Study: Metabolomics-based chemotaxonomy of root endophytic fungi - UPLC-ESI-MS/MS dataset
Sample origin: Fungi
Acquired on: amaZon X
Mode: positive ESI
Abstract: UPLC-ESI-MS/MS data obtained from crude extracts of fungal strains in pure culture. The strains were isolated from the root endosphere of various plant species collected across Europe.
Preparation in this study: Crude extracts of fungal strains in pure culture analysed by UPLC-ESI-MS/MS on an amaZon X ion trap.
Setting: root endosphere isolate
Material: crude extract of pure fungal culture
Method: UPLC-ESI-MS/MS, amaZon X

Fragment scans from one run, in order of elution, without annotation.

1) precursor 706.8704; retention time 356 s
msms <- data.frame(mz = c(562.3895, 561.3114, 560.3300, 399.3295, 398.3089, 380.2755),
  intensity = c(52, 380, 999, 119, 399, 29))

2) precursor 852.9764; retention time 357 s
msms <- data.frame(mz = c(708.3683, 707.7191, 707.3768, 706.4131, 560.3375, 399.2301, 398.3131, 380.3423, 366.3346),
  intensity = c(73, 20, 420, 999, 24, 20, 148, 20, 21))

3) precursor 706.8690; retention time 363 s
msms <- data.frame(mz = c(562.3420, 561.3473, 560.3400, 399.3443, 398.3149, 381.2908, 380.3359),
  intensity = c(63, 496, 999, 101, 480, 25, 44))

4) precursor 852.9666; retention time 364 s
msms <- data.frame(mz = c(708.4107, 707.4040, 706.4398, 560.3846, 399.3921, 398.3300, 380.3293),
  intensity = c(106, 489, 999, 33, 56, 213, 28))

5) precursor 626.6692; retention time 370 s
msms <- data.frame(mz = c(610.0818, 609.2722, 608.2827, 607.8552, 592.2805, 591.2876, 590.1437, 494.2754, 490.1097, 489.1184, 488.1077, 463.2388, 462.1560, 461.0466, 460.1395, 383.2405, 382.2141, 365.0832, 364.0531, 359.1479),
  intensity = c(31, 64, 94, 27, 22, 20, 22, 31, 41, 288, 999, 28, 118, 23, 83, 22, 25, 27, 75, 29))

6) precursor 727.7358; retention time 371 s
msms <- data.frame(mz = c(711.1074, 710.1624, 709.2227, 708.1105, 692.2119, 691.2620, 690.0853, 682.1925, 666.1154, 665.0880, 664.1844, 646.1140, 629.2004, 393.0270, 392.0746, 391.1100, 390.1328, 375.0407, 374.0538, 348.0339, 346.0625, 318.0801),
  intensity = c(134, 449, 823, 999, 84, 59, 137, 39, 61, 43, 94, 64, 38, 84, 197, 78, 45, 68, 123, 59, 56, 38))

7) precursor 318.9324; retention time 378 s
msms <- data.frame(mz = c(302.1145, 301.0692, 300.0618, 299.0945, 284.1247, 283.0850, 281.0654, 277.1335, 271.0834, 265.0909, 259.1122, 257.1077, 255.1512, 243.0373, 241.0835, 231.0660, 229.0341, 205.0655, 193.0136, 189.0336, 177.0356, 175.1166),
  intensity = c(76, 699, 166, 999, 122, 655, 116, 144, 66, 235, 116, 93, 107, 84, 63, 73, 82, 56, 60, 66, 59, 69))

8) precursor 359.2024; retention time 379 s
msms <- data.frame(mz = c(342.0544, 341.0641, 340.2452, 340.0856, 339.1282, 324.1791, 323.0152, 321.0386, 315.1282, 314.1106, 313.9334, 313.1330, 311.1782, 300.0197, 298.9759, 279.0844, 275.0536, 271.0516, 268.0532, 241.0044, 219.1801, 192.9271),
  intensity = c(145, 999, 27, 86, 290, 32, 38, 25, 254, 58, 39, 181, 48, 41, 26, 24, 27, 51, 24, 39, 35, 55))

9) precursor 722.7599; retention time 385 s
msms <- data.frame(mz = c(706.1227, 705.1165, 704.1297, 688.1183, 687.0663, 686.1039, 679.1392, 678.1215, 676.1644, 660.0979, 652.0847, 636.0887, 635.0791, 634.0584, 624.1265, 390.0252, 389.0092, 388.0103, 372.0451, 370.0748, 332.9531, 318.0167),
  intensity = c(234, 514, 999, 97, 150, 251, 117, 332, 93, 161, 84, 120, 257, 475, 95, 177, 336, 223, 217, 76, 94, 91))

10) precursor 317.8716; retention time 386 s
msms <- data.frame(mz = c(301.0984, 300.0906, 299.0816, 283.1031, 282.0914, 281.0838, 275.1277, 273.1521, 267.0653, 265.0905, 257.0750, 255.1430, 249.0108, 245.0455, 239.0926, 232.0470, 231.0529, 219.0491, 217.0584, 215.0568, 205.0738, 203.0825),
  intensity = c(286, 166, 999, 225, 47, 151, 48, 32, 264, 41, 180, 89, 80, 52, 49, 44, 248, 29, 46, 34, 60, 51))

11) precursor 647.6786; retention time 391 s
msms <- data.frame(mz = c(631.3087, 630.3145, 629.3039, 620.3083, 619.3290, 611.2635, 605.2778, 604.2518, 603.2667, 602.3555, 601.3287, 586.2863, 585.2888, 583.3292, 576.3135, 575.3198, 558.3298, 557.3473, 516.3900, 506.2768, 501.3387, 500.3232),
  intensity = c(63, 315, 854, 62, 186, 100, 54, 338, 999, 71, 144, 80, 218, 38, 42, 128, 102, 284, 29, 40, 35, 93))

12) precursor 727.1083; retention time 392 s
msms <- data.frame(mz = c(710.1568, 709.1328, 708.1717, 707.1688, 691.0810, 690.1406, 683.1121, 682.1491, 620.3174, 619.2191, 584.0447, 393.0302, 392.0608, 391.0243, 390.0036, 374.0457, 373.0174, 364.0629, 348.0609, 347.0416, 345.9948, 291.9131),
  intensity = c(133, 324, 594, 564, 104, 107, 214, 317, 186, 319, 85, 89, 496, 999, 645, 147, 324, 109, 141, 191, 141, 252))

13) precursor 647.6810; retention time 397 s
msms <- data.frame(mz = c(631.2012, 630.2865, 629.2926, 619.3030, 613.1271, 612.2917, 611.2146, 605.2152, 604.1895, 603.2675, 602.2904, 601.3042, 586.3220, 585.2841, 583.2656, 575.2894, 569.2192, 563.1985, 558.2719, 557.2942, 500.3945, 462.3250),
  intensity = c(110, 224, 541, 145, 64, 61, 114, 73, 194, 999, 69, 153, 57, 116, 59, 42, 43, 46, 57, 247, 59, 46))

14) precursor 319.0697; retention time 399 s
msms <- data.frame(mz = c(301.1131, 300.0972, 299.0662, 283.1130, 282.1128, 281.0900, 275.1364, 274.1058, 273.1066, 267.0515, 263.1471, 259.0705, 257.1255, 255.1263, 250.0456, 249.0569, 247.0627, 232.0384, 231.0626, 229.1123, 215.1194, 187.0718),
  intensity = c(166, 219, 999, 121, 56, 170, 44, 35, 171, 191, 32, 70, 46, 74, 44, 330, 33, 34, 289, 29, 32, 30))

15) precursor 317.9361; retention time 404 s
msms <- data.frame(mz = c(301.0816, 300.0706, 299.0801, 283.1170, 282.1029, 281.0687, 275.1054, 273.0883, 267.0640, 265.1216, 259.0681, 257.0184, 255.1161, 251.0751, 250.1675, 249.0190, 247.0690, 232.0448, 231.0207, 207.0852, 205.0312, 187.0930),
  intensity = c(421, 175, 999, 198, 47, 253, 86, 184, 215, 59, 104, 76, 59, 201, 46, 451, 54, 69, 347, 98, 84, 70))

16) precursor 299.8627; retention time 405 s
msms <- data.frame(mz = c(282.0738, 281.0913, 271.0759, 264.1250, 263.0481, 257.0771, 255.1557, 253.0876, 241.0486, 239.0270, 231.9918, 231.0384, 229.0439, 225.0409, 217.0065, 214.9776, 213.0352, 202.9947, 201.1013, 189.0090, 187.0376, 172.8954),
  intensity = c(277, 999, 67, 56, 174, 204, 81, 189, 117, 182, 71, 462, 45, 36, 83, 34, 102, 31, 32, 33, 156, 32))

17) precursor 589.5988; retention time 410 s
msms <- data.frame(mz = c(476.2286, 459.1473, 405.2291, 394.1691, 393.1958, 382.0832, 381.1708, 365.2506, 323.1620, 322.7775, 322.1331, 294.9099, 294.1239, 292.9963, 269.0679, 268.0881, 209.0817, 181.1294),
  intensity = c(55, 29, 35, 77, 760, 29, 271, 27, 207, 34, 999, 31, 139, 24, 23, 102, 229, 95))

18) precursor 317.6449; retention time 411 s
msms <- data.frame(mz = c(301.1549, 300.0768, 299.0711, 282.0625, 281.0650, 275.0605, 273.0601, 267.0144, 259.0482, 258.0811, 257.0531, 255.1044, 249.0189, 247.0545, 239.0589, 232.9884, 232.0543, 231.0355, 205.0347, 203.0652, 193.0202, 187.0175),
  intensity = c(27, 139, 999, 27, 204, 34, 119, 92, 51, 28, 88, 68, 193, 34, 46, 27, 31, 203, 114, 28, 49, 48))

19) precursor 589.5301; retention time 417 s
msms <- data.frame(mz = c(572.0569, 571.2203, 570.0952, 506.2260, 476.2680, 461.0860, 405.1746, 394.2008, 393.2141, 392.7138, 382.2126, 381.2358, 323.1517, 322.7798, 322.1499, 321.2624, 294.1144, 268.1763, 209.0883, 197.1581, 182.1266, 181.0958),
  intensity = c(25, 64, 31, 79, 28, 38, 48, 90, 676, 43, 41, 200, 127, 38, 999, 33, 87, 119, 251, 27, 32, 72))

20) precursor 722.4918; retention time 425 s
msms <- data.frame(mz = c(706.1318, 705.0937, 704.1390, 703.2471, 687.1596, 686.1099, 685.1368, 678.1271, 676.1763, 660.0558, 653.0539, 636.0977, 635.0981, 634.1141, 633.0985, 390.0172, 389.0837, 388.0199, 385.1446, 372.0358, 369.9871, 321.9517),
  intensity = c(601, 348, 999, 345, 164, 268, 138, 291, 111, 252, 103, 158, 361, 558, 147, 314, 285, 301, 257, 250, 149, 122))

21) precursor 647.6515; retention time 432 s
msms <- data.frame(mz = c(631.3206, 630.3118, 629.2841, 628.2148, 619.3266, 612.2781, 611.3425, 605.2374, 604.3085, 603.2827, 602.3266, 601.3209, 586.2713, 585.2534, 583.2926, 576.2830, 575.3417, 558.2972, 557.2697, 501.3739, 500.2647, 412.2091),
  intensity = c(122, 254, 689, 30, 158, 34, 81, 41, 317, 999, 61, 131, 65, 146, 28, 56, 72, 53, 163, 40, 70, 26))

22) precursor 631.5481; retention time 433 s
msms <- data.frame(mz = c(615.2728, 614.3577, 613.2922, 605.3665, 604.2516, 603.3446, 587.2365, 586.2874, 585.3219, 532.3434, 528.2762, 518.3054, 517.3430, 501.3690, 500.2626, 491.3195, 490.2831, 433.2688, 419.2296, 405.2436, 387.2339, 377.1870),
  intensity = c(37, 83, 411, 32, 256, 999, 52, 153, 442, 48, 38, 75, 47, 76, 175, 124, 286, 35, 41, 48, 47, 37))

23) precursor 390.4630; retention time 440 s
msms <- data.frame(mz = c(373.2390, 372.1801, 371.1421, 362.1713, 360.1516, 355.1119, 354.1522, 345.1609, 344.1202, 343.1143, 342.1974, 332.0909, 290.2257, 254.0304, 230.1164, 213.0904, 212.1073, 200.0772, 188.1002, 185.1098, 183.1158, 143.1356),
  intensity = c(472, 999, 265, 267, 527, 396, 531, 230, 756, 768, 262, 426, 280, 279, 747, 235, 306, 255, 351, 221, 224, 192))

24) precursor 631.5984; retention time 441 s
msms <- data.frame(mz = c(615.1946, 614.2471, 613.2945, 612.1931, 605.2625, 604.3575, 603.3231, 587.1658, 586.3168, 585.2787, 560.2920, 546.2662, 532.3855, 528.2852, 518.3634, 517.3052, 501.3478, 500.2851, 491.3090, 490.2600, 482.2812, 377.1605),
  intensity = c(42, 132, 418, 49, 59, 298, 999, 46, 162, 245, 40, 48, 45, 38, 80, 42, 106, 184, 78, 463, 44, 46))

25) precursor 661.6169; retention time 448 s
msms <- data.frame(mz = c(645.2825, 644.2737, 643.3215, 634.2671, 633.3193, 631.3030, 630.2697, 629.2684, 625.1951, 618.2675, 617.3038, 612.3127, 611.3163, 602.3358, 601.3120, 589.2933, 586.2751, 585.2843, 571.3490, 557.2776, 551.3090, 495.2282),
  intensity = c(98, 121, 418, 51, 121, 72, 324, 790, 67, 301, 999, 114, 146, 78, 205, 63, 145, 413, 75, 55, 57, 62))

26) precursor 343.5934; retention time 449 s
msms <- data.frame(mz = c(327.0617, 326.1155, 325.0818, 309.0945, 307.0569, 303.0747, 297.0725, 291.2088, 289.0795, 282.9780, 281.1307, 244.9857, 231.0614, 193.0183, 133.1287),
  intensity = c(80, 215, 999, 38, 72, 31, 78, 22, 26, 34, 33, 26, 34, 69, 135))

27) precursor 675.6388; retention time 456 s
msms <- data.frame(mz = c(659.3264, 658.3497, 657.3358, 648.3572, 647.3114, 640.1755, 639.3459, 633.2397, 632.3195, 631.3238, 630.3856, 629.3950, 614.3270, 613.3437, 604.2988, 603.3462, 586.3750, 585.3491, 544.3633, 534.3340, 528.3969, 500.3040),
  intensity = c(65, 263, 734, 37, 152, 34, 104, 48, 338, 999, 45, 151, 49, 175, 30, 87, 55, 255, 29, 36, 44, 45))

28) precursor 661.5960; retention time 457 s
msms <- data.frame(mz = c(645.3846, 644.1658, 643.3110, 633.3345, 629.2832, 625.1912, 619.1852, 618.2149, 617.2990, 614.0752, 611.3204, 609.0935, 607.3589, 596.8640, 587.2727, 586.2255, 585.3435, 551.2719, 549.1373, 495.2313, 449.2190, 228.8970),
  intensity = c(540, 198, 999, 309, 363, 196, 139, 417, 857, 147, 164, 179, 435, 183, 147, 194, 244, 583, 180, 858, 136, 141))

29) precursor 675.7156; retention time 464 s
msms <- data.frame(mz = c(659.2540, 658.3367, 657.3472, 648.3298, 647.3465, 640.4044, 639.3293, 633.3419, 632.3096, 631.3304, 630.4239, 629.3627, 614.3436, 613.3020, 604.3403, 603.3291, 586.3245, 585.3258, 534.3820, 529.3641, 528.3717, 415.2324),
  intensity = c(52, 243, 692, 51, 135, 51, 52, 62, 365, 999, 65, 162, 46, 144, 38, 54, 68, 194, 31, 31, 69, 37))

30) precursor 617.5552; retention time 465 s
msms <- data.frame(mz = c(599.3365, 504.1746, 422.1787, 421.2286, 409.2922, 394.2115, 393.2401, 392.8508, 324.1279, 323.1730, 322.1496, 296.1995, 295.9836, 295.1588, 294.1601, 210.0061, 209.0972, 181.1570),
  intensity = c(22, 49, 141, 935, 106, 65, 345, 26, 21, 155, 999, 70, 29, 22, 53, 22, 197, 89))

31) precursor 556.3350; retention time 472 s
msms <- data.frame(mz = c(540.0884, 539.2154, 538.2253, 537.1785, 523.3306, 520.1157, 518.9472, 511.2612, 510.9626, 507.8084, 496.2675, 495.5865, 487.0221, 483.2105, 460.2448, 452.2720, 450.1845, 425.1459, 408.1202, 405.2643, 359.1871, 336.1254),
  intensity = c(337, 999, 325, 398, 447, 228, 328, 270, 385, 210, 225, 281, 260, 407, 239, 341, 482, 302, 365, 321, 210, 233))

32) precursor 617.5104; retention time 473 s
msms <- data.frame(mz = c(601.2321, 600.2229, 599.9696, 599.2218, 598.3123, 598.0516, 555.9905, 534.2498, 506.2252, 422.2750, 421.2272, 409.2477, 404.3031, 393.1752, 323.1716, 322.9007, 322.1707, 321.7432, 296.0959, 292.1563, 209.0620, 181.0962),
  intensity = c(71, 84, 56, 189, 55, 82, 56, 59, 55, 103, 940, 94, 65, 210, 260, 105, 999, 127, 98, 66, 145, 81))

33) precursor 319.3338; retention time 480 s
msms <- data.frame(mz = c(302.0970, 301.0905, 284.0956, 283.0923, 267.0653, 265.0861, 257.0997, 255.1622, 249.0359, 245.0429, 232.0405, 231.0495, 218.0268, 217.0643, 214.9697, 205.0643, 203.0447, 189.0009, 187.0763, 175.0233),
  intensity = c(185, 999, 165, 978, 175, 124, 113, 53, 125, 26, 42, 340, 23, 74, 21, 47, 33, 53, 39, 20))

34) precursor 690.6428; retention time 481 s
msms <- data.frame(mz = c(674.1282, 673.1194, 672.1316, 655.0998, 654.0942, 648.1229, 647.1902, 646.2402, 636.0829, 630.1089, 629.1357, 628.1050, 603.0027, 602.0635, 374.0434, 373.0168, 372.0160, 354.0201),
  intensity = c(87, 430, 999, 156, 276, 29, 22, 36, 42, 30, 30, 27, 37, 64, 53, 235, 76, 40))

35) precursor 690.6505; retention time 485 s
msms <- data.frame(mz = c(674.0970, 673.0945, 672.1338, 671.1756, 656.1338, 655.1379, 654.1137, 648.1177, 647.1774, 636.1339, 629.1409, 628.1229, 606.1122, 603.1323, 602.1377, 584.1315, 375.0873, 374.0518, 373.0657, 372.0218, 354.0083, 300.9682),
  intensity = c(96, 365, 999, 47, 30, 111, 211, 32, 40, 26, 29, 36, 25, 27, 81, 23, 38, 78, 260, 89, 75, 25))

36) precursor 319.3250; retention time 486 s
msms <- data.frame(mz = c(302.0936, 301.0983, 284.0893, 283.1047, 268.0974, 267.0528, 265.1150, 257.1052, 256.1430, 255.1348, 249.0143, 232.0860, 231.0275, 229.1170, 217.0831, 215.0482, 205.0762, 203.0351, 201.0853, 189.0183, 187.0865, 175.1058),
  intensity = c(179, 999, 188, 892, 24, 159, 92, 101, 21, 61, 81, 60, 288, 21, 61, 30, 60, 53, 28, 35, 50, 21))

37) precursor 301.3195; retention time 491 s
msms <- data.frame(mz = c(284.0972, 283.1111, 266.1170, 265.0986, 257.1469, 255.1749, 240.9925, 227.1232, 217.0699, 215.1096, 213.0804, 187.0680, 169.0533),
  intensity = c(166, 999, 37, 123, 36, 59, 43, 27, 131, 28, 21, 48, 20))

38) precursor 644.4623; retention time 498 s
msms <- data.frame(mz = c(626.1931, 625.0875, 624.3007, 584.2437, 583.2598, 582.2377, 544.1155, 484.2509, 480.2180, 479.2507, 478.2321, 477.2612, 420.2818, 419.2715, 418.2860, 417.2532, 394.2330, 393.2378, 391.2952, 334.2010, 333.2326, 319.0763),
  intensity = c(56, 49, 41, 87, 62, 77, 42, 42, 75, 328, 480, 999, 58, 242, 50, 117, 154, 431, 69, 42, 126, 40))

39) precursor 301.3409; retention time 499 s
msms <- data.frame(mz = c(284.0837, 283.0987, 266.0698, 265.0995, 257.1324, 255.0457, 241.0429, 227.0649, 217.0555, 215.0267, 187.0502),
  intensity = c(140, 999, 28, 158, 42, 59, 55, 44, 101, 40, 51))

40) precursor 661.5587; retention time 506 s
msms <- data.frame(mz = c(645.2216, 644.2169, 643.1766, 642.2140, 627.1334, 626.1851, 625.1696, 624.1196, 619.2747, 617.2680, 607.1403, 601.2153, 600.1368, 599.1230, 598.2166, 551.2821, 523.1459, 495.2391, 487.0680, 449.2223, 343.0248, 336.1427),
  intensity = c(114, 422, 999, 82, 45, 174, 380, 45, 86, 47, 45, 137, 41, 77, 39, 79, 34, 144, 45, 62, 89, 53))

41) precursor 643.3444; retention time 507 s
msms <- data.frame(mz = c(627.3799, 626.2764, 626.0043, 625.2094, 624.1666, 609.2657, 608.3458, 608.1909, 607.0955, 600.2035, 599.2045, 596.7457, 585.1782, 584.3207, 571.1346, 557.0928, 555.2247, 479.2846, 477.1811, 419.2766, 394.3513, 393.2239),
  intensity = c(420, 549, 223, 380, 365, 430, 231, 232, 289, 275, 224, 345, 228, 221, 247, 280, 235, 403, 429, 999, 243, 601))

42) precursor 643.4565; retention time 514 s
msms <- data.frame(mz = c(627.2509, 626.3279, 625.2432, 624.1185, 608.1715, 607.1594, 599.0978, 595.9089, 589.2174, 580.1092, 563.2809, 557.2206, 543.1402, 477.2055, 455.1692, 419.2390, 305.0624, 300.0639, 299.1495, 298.9346, 291.0956, 273.0248),
  intensity = c(108, 358, 999, 118, 131, 446, 65, 71, 268, 71, 68, 99, 91, 78, 92, 68, 65, 103, 120, 93, 156, 150))

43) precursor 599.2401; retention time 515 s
msms <- data.frame(mz = c(597.3726, 587.4927, 582.5277, 582.3743, 581.9610, 581.1470, 580.3260, 580.0190, 565.0735, 564.1747, 563.2267, 555.2094, 552.1401, 541.2408, 529.9913, 526.1848, 498.0325, 453.0598, 362.1156, 343.2228, 335.1157, 302.0258),
  intensity = c(183, 204, 209, 194, 631, 439, 290, 387, 189, 185, 216, 999, 302, 219, 260, 419, 170, 224, 169, 399, 173, 188))

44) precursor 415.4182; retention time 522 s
msms <- data.frame(mz = c(406.2764, 398.0778, 397.1959, 363.8032, 341.0492, 308.0225, 295.0617, 280.0703, 279.1125, 278.8913, 278.0718, 276.9668, 272.1158, 258.9936, 247.0266, 151.0089, 144.9829, 133.0697, 127.0516, 120.1156, 119.1073, 117.1477),
  intensity = c(22, 33, 131, 22, 41, 21, 236, 26, 68, 33, 25, 71, 29, 26, 98, 29, 29, 116, 62, 72, 999, 35))

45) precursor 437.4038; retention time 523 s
msms <- data.frame(mz = c(428.7097, 418.3189, 417.9680, 407.1094, 404.3349, 398.4328, 389.3700, 379.1602, 377.1256, 376.0218, 374.0977, 372.0372, 355.3342, 340.3657, 333.0846, 304.0657, 303.0490, 287.8673, 278.1469, 270.0532, 231.0532, 198.1468),
  intensity = c(77, 70, 160, 112, 132, 64, 203, 73, 106, 86, 113, 217, 60, 73, 116, 184, 999, 79, 135, 81, 70, 87))

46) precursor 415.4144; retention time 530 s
msms <- data.frame(mz = c(410.2417, 407.7410, 398.1119, 397.1757, 396.2263, 382.0532, 341.1663, 324.3850, 310.0222, 298.1779, 296.0855, 295.0888, 294.9341, 280.1458, 279.1351, 276.9846, 259.0275, 144.9999, 133.0268, 127.1151, 120.0896, 119.1044),
  intensity = c(88, 62, 144, 404, 164, 91, 59, 130, 61, 58, 123, 100, 181, 74, 98, 153, 160, 61, 123, 77, 125, 999))

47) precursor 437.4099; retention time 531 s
msms <- data.frame(mz = c(428.7092, 423.2424, 421.2369, 420.0337, 419.1129, 418.0378, 411.8686, 391.1935, 390.9494, 377.1338, 371.9867, 341.1906, 327.0857, 303.0434, 283.1842, 213.0532, 211.1469, 199.1283, 198.0496, 172.9857, 161.0702, 154.1134),
  intensity = c(288, 221, 712, 261, 293, 999, 272, 222, 281, 291, 301, 826, 277, 917, 520, 347, 229, 430, 590, 500, 271, 266))

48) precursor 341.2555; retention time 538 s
msms <- data.frame(mz = c(324.0233, 323.1196, 322.8392, 321.9698, 321.1523, 312.2001, 276.2408, 267.1470, 254.0844, 247.2095, 243.2717, 202.1745, 201.1702, 200.1818, 198.1001, 193.0532, 187.2074, 186.1949, 184.2047, 155.0654, 143.0240, 125.0499),
  intensity = c(48, 42, 26, 74, 102, 28, 36, 55, 39, 39, 43, 31, 228, 944, 92, 30, 86, 999, 95, 92, 45, 61))

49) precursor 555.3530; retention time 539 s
msms <- data.frame(mz = c(539.1611, 538.1884, 537.2035, 536.2061, 525.2097, 523.9907, 520.2744, 516.9619, 511.1216, 507.8422, 496.1786, 478.1787, 456.7416, 452.5531, 435.8056, 428.2426, 420.9908, 330.0530, 299.0963, 291.1062, 262.2410, 226.9681),
  intensity = c(890, 502, 704, 999, 318, 337, 430, 324, 425, 550, 786, 403, 349, 324, 302, 299, 342, 408, 376, 340, 320, 330))

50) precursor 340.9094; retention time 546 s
msms <- data.frame(mz = c(338.9282, 324.2064, 322.3955, 322.1028, 321.2812, 311.7723, 308.1782, 282.2143, 239.1465, 236.7464, 213.1915, 201.2072, 200.1545, 195.1154, 186.1878, 184.1385, 177.2078, 172.9281, 155.1326, 140.9903, 128.9594, 121.0527),
  intensity = c(60, 46, 43, 26, 76, 25, 32, 42, 26, 32, 40, 231, 999, 34, 932, 177, 68, 28, 70, 31, 50, 26))

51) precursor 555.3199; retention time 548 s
msms <- data.frame(mz = c(539.1465, 538.1722, 537.2238, 536.1688, 521.4841, 519.0536, 518.1652, 517.0220, 511.2780, 508.1535, 493.1815, 474.0217, 469.1162, 455.8658, 449.1036, 434.0677, 433.1211, 423.1541, 405.2551, 390.0219, 382.2719, 258.9904),
  intensity = c(525, 313, 999, 354, 306, 226, 304, 241, 625, 237, 332, 575, 299, 304, 320, 343, 392, 398, 279, 253, 271, 239))

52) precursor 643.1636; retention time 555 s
msms <- data.frame(mz = c(627.2494, 625.0855, 623.9790, 623.1201, 599.2155, 596.9925, 581.3201, 531.0521, 469.1256, 427.2450, 339.1599, 322.1418, 321.1378, 305.0814, 304.1446, 303.1028, 286.2750, 285.1422, 277.1273, 267.1200, 266.0852, 257.1077),
  intensity = c(47, 53, 59, 346, 50, 56, 42, 41, 48, 45, 143, 210, 675, 89, 253, 999, 52, 370, 57, 69, 64, 90))

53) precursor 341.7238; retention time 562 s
msms <- data.frame(mz = c(325.7405, 323.9910, 322.1806, 319.1900, 314.3368, 312.1470, 296.3026, 280.8968, 268.0203, 256.8967, 245.2730, 243.9903, 243.0620, 201.2447, 200.1598, 186.1707, 184.2279, 173.0530, 156.0710, 155.1005, 145.0530, 137.0371),
  intensity = c(25, 40, 40, 31, 33, 33, 30, 25, 28, 46, 24, 26, 41, 27, 120, 999, 56, 39, 32, 605, 62, 25))

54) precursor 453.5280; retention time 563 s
msms <- data.frame(mz = c(437.1578, 436.6574, 435.8524, 435.1699, 434.7783, 434.0848, 421.8974, 417.9788, 416.1184, 409.1639, 408.2731, 390.0829, 375.7718, 356.1428, 355.1482, 337.2886, 325.0850, 285.0527, 227.0844, 223.0217, 185.1492, 175.1017),
  intensity = c(234, 320, 187, 968, 170, 139, 159, 146, 242, 218, 164, 239, 167, 338, 999, 239, 205, 151, 253, 171, 138, 931))

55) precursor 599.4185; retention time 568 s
msms <- data.frame(mz = c(583.5074, 583.1107, 581.9982, 581.1806, 580.2037, 577.9301, 564.0948, 557.4302, 556.2641, 555.2754, 553.2858, 537.7019, 530.8363, 521.8356, 453.1996, 442.3249, 406.2648, 386.1457, 334.0148, 311.1233, 273.0682, 259.1182),
  intensity = c(358, 447, 301, 459, 999, 324, 519, 439, 281, 937, 273, 256, 305, 487, 795, 300, 322, 278, 425, 272, 370, 326))

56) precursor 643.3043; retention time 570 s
msms <- data.frame(mz = c(643.2947, 626.3394, 625.2546, 624.2866, 623.3836, 623.2327, 622.3000, 617.2148, 614.1324, 598.8749, 598.0748, 585.2931, 578.8601, 544.6274, 460.0356, 435.2404, 357.1070, 355.0482, 349.2160, 332.0256, 307.1158, 294.1493),
  intensity = c(999, 170, 139, 104, 75, 105, 93, 76, 104, 79, 97, 88, 80, 103, 91, 215, 108, 90, 240, 75, 87, 94))

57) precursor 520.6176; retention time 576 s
msms <- data.frame(mz = c(504.3534, 503.3867, 503.2455, 502.3207, 186.1334, 185.0566, 184.0418),
  intensity = c(44, 32, 134, 787, 21, 49, 999))

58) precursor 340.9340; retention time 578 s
msms <- data.frame(mz = c(330.2097, 327.0218, 324.0530, 322.9949, 322.2707, 321.2663, 297.0544, 293.3342, 284.2406, 249.1153, 247.1483, 240.8991, 233.9914, 233.1159, 220.9281, 200.2220, 186.2187, 169.0218, 156.1898, 155.8666, 155.1017, 152.8970),
  intensity = c(49, 89, 43, 71, 145, 161, 74, 90, 50, 90, 67, 87, 98, 58, 116, 267, 949, 55, 49, 203, 999, 71))

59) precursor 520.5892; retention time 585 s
msms <- data.frame(mz = c(508.1787, 504.2513, 503.3087, 502.3094, 461.2758, 365.1108, 315.1183, 185.0824, 184.0448),
  intensity = c(29, 59, 336, 999, 24, 68, 41, 31, 321))

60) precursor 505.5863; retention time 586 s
msms <- data.frame(mz = c(489.2135, 351.1252, 350.1513, 349.1052, 348.1205, 300.2002, 299.1468),
  intensity = c(91, 86, 168, 999, 83, 74, 685))
